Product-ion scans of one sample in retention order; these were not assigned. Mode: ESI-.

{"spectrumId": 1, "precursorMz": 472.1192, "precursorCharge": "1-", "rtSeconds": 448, "x": [160.8418,162.8386,472.1201], "intensity": [4.1,100.0,34.5]}

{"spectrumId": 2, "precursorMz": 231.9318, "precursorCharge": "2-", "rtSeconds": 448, "x": [99.9248,100.9325,115.9197,116.9276,129.9357,142.9437,143.9514,175.9415,186.9339,187.9416], "intensity": [93.8,33.3,69.0,47.3,31.3,28.4,45.7,100.0,46.4,63.7]}

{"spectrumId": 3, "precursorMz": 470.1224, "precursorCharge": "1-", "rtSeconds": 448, "x": [59.0127,160.8416,435.1534,470.1211], "intensity": [4.0,100.0,3.1,38.0]}

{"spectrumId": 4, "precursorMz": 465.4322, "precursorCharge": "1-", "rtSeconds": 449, "x": [59.9613,60.9318,96.9594,133.0651,204.7849,210.7555,211.0768,211.1126,375.1827,465.4320], "intensity": [1.6,4.8,4.5,1.8,1.5,1.4,2.0,2.8,1.6,100.0]}

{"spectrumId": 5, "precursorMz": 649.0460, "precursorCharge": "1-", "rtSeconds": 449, "x": [60.8861,213.0150,215.1365,215.1634,301.7043,347.0115,435.0232,580.0542,629.0379,649.0462], "intensity": [2.8,2.8,10.2,11.9,3.4,2.5,16.7,2.3,3.6,100.0]}

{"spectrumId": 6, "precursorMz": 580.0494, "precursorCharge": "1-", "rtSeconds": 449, "x": [60.9307,60.9338,111.0831,301.7071,367.0352,433.9002,491.0407,559.0358,560.0426,580.0504], "intensity": [0.9,1.9,1.0,2.7,9.7,0.9,1.3,2.5,1.7,100.0]}

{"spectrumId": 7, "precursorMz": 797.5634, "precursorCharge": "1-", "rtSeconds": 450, "x": [60.9312,60.9345,97.0448,283.2648,283.3011,513.2891,702.0229,797.5623], "intensity": [5.7,3.0,3.1,100.0,5.1,9.6,3.1,52.3]}

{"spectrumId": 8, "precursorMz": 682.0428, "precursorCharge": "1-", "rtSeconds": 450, "x": [143.0108,213.0140,218.9656,229.0118,239.0115,257.0247,387.0242,453.0335,650.0541,682.0419], "intensity": [24.1,40.0,15.0,6.5,5.1,5.2,6.1,100.0,11.6,54.0]}

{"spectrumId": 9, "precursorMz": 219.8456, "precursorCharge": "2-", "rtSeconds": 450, "x": [143.8980,158.8857,159.8934,160.8415,184.8757,201.8347,201.8795,202.8871,219.8454], "intensity": [0.8,0.7,1.3,19.4,1.3,2.4,0.7,1.6,100.0]}

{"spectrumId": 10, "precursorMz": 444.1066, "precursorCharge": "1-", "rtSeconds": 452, "x": [160.8416,409.1372,444.1064], "intensity": [100.0,3.3,34.9]}

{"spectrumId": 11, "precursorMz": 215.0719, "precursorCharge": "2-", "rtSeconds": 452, "x": [116.9951,125.8725,128.9952,157.8625,166.9923,182.8593,194.9873,195.0069,219.0594,219.0851], "intensity": [8.3,100.0,10.1,27.0,27.2,79.9,52.1,12.9,10.3,10.1]}

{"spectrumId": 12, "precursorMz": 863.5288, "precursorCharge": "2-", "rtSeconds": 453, "x": [128.5718,205.2123,256.9303,301.7036,367.0163,397.2403,432.1408,435.0199,650.0502,702.0480], "intensity": [31.7,32.7,42.2,100.0,39.7,32.1,33.0,90.3,75.4,49.3]}

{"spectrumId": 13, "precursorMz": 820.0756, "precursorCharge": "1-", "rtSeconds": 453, "x": [59.0127,60.9290,78.9580,168.0429,224.0695,251.2022,275.2019,277.2179,702.0751,820.0824], "intensity": [6.3,14.5,9.7,7.5,8.6,8.3,86.1,100.0,9.9,30.3]}

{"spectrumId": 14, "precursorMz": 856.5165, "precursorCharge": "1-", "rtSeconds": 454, "x": [60.9331,78.9579,152.9952,269.2503,283.2436,301.7109,327.2341,529.2524,703.5240,820.6245], "intensity": [100.0,42.3,41.7,63.5,61.3,47.0,84.9,37.0,55.6,35.5]}

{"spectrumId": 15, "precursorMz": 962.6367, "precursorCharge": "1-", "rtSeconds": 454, "x": [138.1098,180.9622,208.0741,281.2500,301.7047,702.6163,746.7167], "intensity": [13.2,12.6,13.9,100.0,27.4,20.5,13.3]}

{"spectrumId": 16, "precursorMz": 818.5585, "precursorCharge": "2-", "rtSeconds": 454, "x": [255.2324,295.2268,301.6536,319.2273,347.2146,347.2595,365.2686,702.6265,784.5605,1584.1023], "intensity": [26.3,11.5,10.9,10.0,7.8,100.0,23.4,10.7,25.2,10.0]}

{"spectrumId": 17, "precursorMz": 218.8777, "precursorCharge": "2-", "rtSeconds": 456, "x": [160.8417,170.9870,174.9899,175.0372,178.9926,190.9921,198.9828,198.9993,201.8350,215.5653], "intensity": [75.5,32.6,57.7,21.5,45.2,32.1,40.2,43.0,15.8,100.0]}

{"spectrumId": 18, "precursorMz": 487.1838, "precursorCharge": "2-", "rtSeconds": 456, "x": [60.9323,73.0398,138.4551,173.0587,196.9924,252.4154,259.1069,303.9515,426.9921,487.1821], "intensity": [18.5,83.5,7.5,9.6,7.1,6.9,100.0,7.1,10.7,62.8]}

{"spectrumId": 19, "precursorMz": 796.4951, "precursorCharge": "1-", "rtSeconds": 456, "x": [60.9316,78.9580,168.0433,224.0700,261.1866,283.2444,301.7023,327.2344,333.2439,701.2009], "intensity": [42.7,58.5,38.4,38.9,65.1,71.6,46.4,89.0,100.0,38.2]}

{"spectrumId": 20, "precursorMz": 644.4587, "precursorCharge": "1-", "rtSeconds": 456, "x": [60.9332,61.9965,79.9564,162.8397,252.8810,362.2381,464.2190,644.4553], "intensity": [7.5,3.3,3.2,3.5,3.1,100.0,3.9,6.8]}

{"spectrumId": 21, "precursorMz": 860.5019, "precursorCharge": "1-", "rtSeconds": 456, "x": [60.9271,60.9302,78.9580,275.2029,278.7595,281.2493,301.2198,327.2340,347.2614,701.6700], "intensity": [52.1,84.4,44.5,74.7,45.0,100.0,56.0,48.1,86.5,65.6]}

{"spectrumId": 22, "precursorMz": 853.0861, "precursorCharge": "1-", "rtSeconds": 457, "x": [60.9362,78.9580,152.9952,241.0128,253.2180,257.2270,301.2179,437.2115,702.2667,853.0802], "intensity": [15.3,68.1,100.0,14.3,12.4,13.4,59.2,15.5,11.6,28.4]}

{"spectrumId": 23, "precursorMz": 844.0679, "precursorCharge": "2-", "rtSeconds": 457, "x": [129.4021,255.2327,281.2457,301.6555,347.2615,365.2701,455.5788,702.5828,784.5419,844.0751], "intensity": [8.9,15.4,20.3,14.6,45.4,16.7,8.9,14.3,9.2,100.0]}

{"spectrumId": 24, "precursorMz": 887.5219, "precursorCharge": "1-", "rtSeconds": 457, "x": [61.9874,76.9943,305.8183,413.8786,460.9037,702.5338,743.1321,880.4560], "intensity": [100.0,7.8,8.2,9.1,7.5,18.2,9.6,8.6]}

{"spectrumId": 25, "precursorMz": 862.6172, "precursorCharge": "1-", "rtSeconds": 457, "x": [60.9331,126.0362,213.0155,301.7067,435.0244,641.3891,783.9007], "intensity": [94.0,36.0,100.0,58.6,48.6,34.8,36.5]}

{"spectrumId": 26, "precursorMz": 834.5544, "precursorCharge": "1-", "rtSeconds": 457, "x": [60.9277,60.9306,152.9952,255.2338,283.2652,319.2284,347.2589,531.6347,702.3693,735.3185], "intensity": [39.7,41.8,48.0,41.2,100.0,79.2,44.3,31.1,31.8,28.1]}

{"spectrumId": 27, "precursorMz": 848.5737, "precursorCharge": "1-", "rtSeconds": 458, "x": [60.9332,63.9977,144.0545,269.2495,301.7077,347.2595,365.2724,468.4890,701.4877,814.5601], "intensity": [24.5,9.9,9.4,52.1,20.8,100.0,12.7,10.7,13.6,42.8]}

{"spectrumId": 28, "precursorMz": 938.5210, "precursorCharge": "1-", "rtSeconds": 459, "x": [112.9846,154.9176,454.2495,457.8722,640.8577,650.5076,702.0914], "intensity": [100.0,22.9,23.3,25.0,27.6,22.9,47.4]}

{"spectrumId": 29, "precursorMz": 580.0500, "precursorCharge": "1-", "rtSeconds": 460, "x": [60.9323,104.0985,104.8747,367.0351,491.0483,511.0468,559.0374,560.0457,580.0503], "intensity": [1.8,0.8,0.8,7.5,1.1,1.0,1.9,1.6,100.0]}

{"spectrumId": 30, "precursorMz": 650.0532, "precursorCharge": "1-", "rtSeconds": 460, "x": [60.9309,60.9339,64.0083,213.0141,318.8804,378.7400,435.0249,436.0306,544.5184,650.0511], "intensity": [3.5,7.5,3.2,21.2,4.4,3.7,12.2,5.5,4.3,100.0]}

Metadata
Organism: Danio rerio
Instrument: Thermo Q Exactive HF-X Orbitrap
This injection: genotype: wild type; material: muscle; time: 4 weeks; method: reversed phase C18, positive/negative switching, lipidomics; chromatography: Reversed phase; ACQUITY UPLC BEH C18 (100 x 2.1mm,1.7um)
Dataset: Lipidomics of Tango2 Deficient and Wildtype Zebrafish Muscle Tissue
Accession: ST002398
